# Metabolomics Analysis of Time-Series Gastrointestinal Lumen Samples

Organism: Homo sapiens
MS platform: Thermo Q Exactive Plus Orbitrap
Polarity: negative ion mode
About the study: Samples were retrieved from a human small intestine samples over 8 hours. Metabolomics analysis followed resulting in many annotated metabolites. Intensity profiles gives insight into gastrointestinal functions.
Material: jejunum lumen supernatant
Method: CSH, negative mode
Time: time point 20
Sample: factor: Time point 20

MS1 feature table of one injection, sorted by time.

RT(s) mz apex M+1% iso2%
584 427.0172 1.5e5 - -
584 439.2824 1.5e5 - -
585 139.0055 4.3e5 - -
585 196.0237 1.3e5 - -
585 316.9771 6.7e4 - -
585 300.1251 6.3e4 - -
585 159.9775 6.2e4 - -
585 359.0303 1.2e5 - -
585 116.0239 7.2e4 - -
585 297.9968 6.3e4 - -
585 213.0219 1.4e5 - -
585 160.9723 7.3e4 - -
585 215.0810 7.2e4 - -
586 262.9754 1.1e5 - -
586 211.9282 6.7e4 - -
586 129.0542 7.9e4 - -
586 508.9837 7.9e4 - -
586 384.9697 6.8e4 - -
587 213.0193 1.5e5 - -
587 370.8677 1.3e5 - -
587 264.0157 6.2e4 - -
588 211.2265 2.3e5 - -
588 141.0218 2.3e5 - -
588 135.0344 2.3e5 - -
588 274.1803 1.3e5 - -
588 245.0671 6.6e4 - -
588 300.9112 1.3e5 - -
588 522.9506 7.9e4 - -
588 805.6228 6.8e4 - -
588 414.9972 6.4e4 - -
589 819.6380 3.6e5 50 20
589 212.9264 2.5e5 - -
589 482.3319 1.4e5 - -
589 280.9777 1.4e5 - -
589 282.2511 7.2e4 - -
589 891.6761 6.9e4 - -
589 400.9819 6.9e4 - -
589 210.0585 2.3e5 - -
589 316.9770 1.2e5 - -
589 500.9149 7.1e4 - -
589 705.5508 6.6e4 - -
590 201.0243 2.2e5 - -
590 215.0811 1.2e5 - -
590 414.8863 6.9e4 - -
590 213.0221 1.4e5 - -
590 143.9899 1.3e5 - -
590 155.9999 6.9e4 - -
590 143.0196 3.3e5 - -
590 163.1114 2.2e5 - -
590 394.2867 1.6e5 - -
590 316.9839 7.4e4 - -
591 157.0105 7.0e4 - -
591 143.0698 6.3e4 - -
591 212.0550 3.9e5 - -
591 269.0876 2.0e5 - -
592 212.1340 6.3e5 - -
592 383.1735 1.5e5 - -
592 171.1377 1.8e5 - -
593 160.9723 6.5e4 - -
593 282.2510 6.8e4 - -
594 139.0055 4.2e5 - -
594 176.9823 2.6e5 - -
594 439.2823 1.6e5 - -
595 140.9846 3.0e5 - -
595 115.9191 1.6e5 - -
595 213.0195 1.5e5 - -
595 795.5935 1.4e5 - -
595 337.2352 6.6e4 - -
595 530.9986 6.4e4 - -
595 213.1362 1.4e5 - -
595 213.0223 1.4e5 - -
595 156.9894 6.4e4 - -
596 135.0343 2.4e5 - -
596 212.0516 2.4e5 - -
596 500.9146 7.3e4 - -
596 434.9794 1.5e5 - -
596 220.0190 1.2e5 - -
596 486.8988 1.4e5 - -
596 129.0905 1.3e5 - -
596 176.9481 7.7e4 - -
596 116.0238 6.9e4 - -
597 137.0260 2.7e5 - -
597 316.9774 1.7e5 - -
597 215.0811 6.8e4 - -
597 146.9644 6.7e4 - -
598 445.2201 1.9e5 - -
598 240.9444 1.7e5 - -
598 219.0061 6.3e4 - -
598 507.3722 2.1e5 - -
598 356.2795 8.1e4 - -
598 384.9694 6.9e4 - -
599 141.0454 3.0e5 - -
599 141.0088 2.6e5 - -
599 224.0222 2.1e5 - -
599 188.9703 1.6e5 - -
599 235.9784 9.1e4 - -
599 218.9624 7.5e4 - -
599 408.9805 6.6e4 - -
599 336.9088 1.8e5 - -
599 891.6758 1.3e5 - -
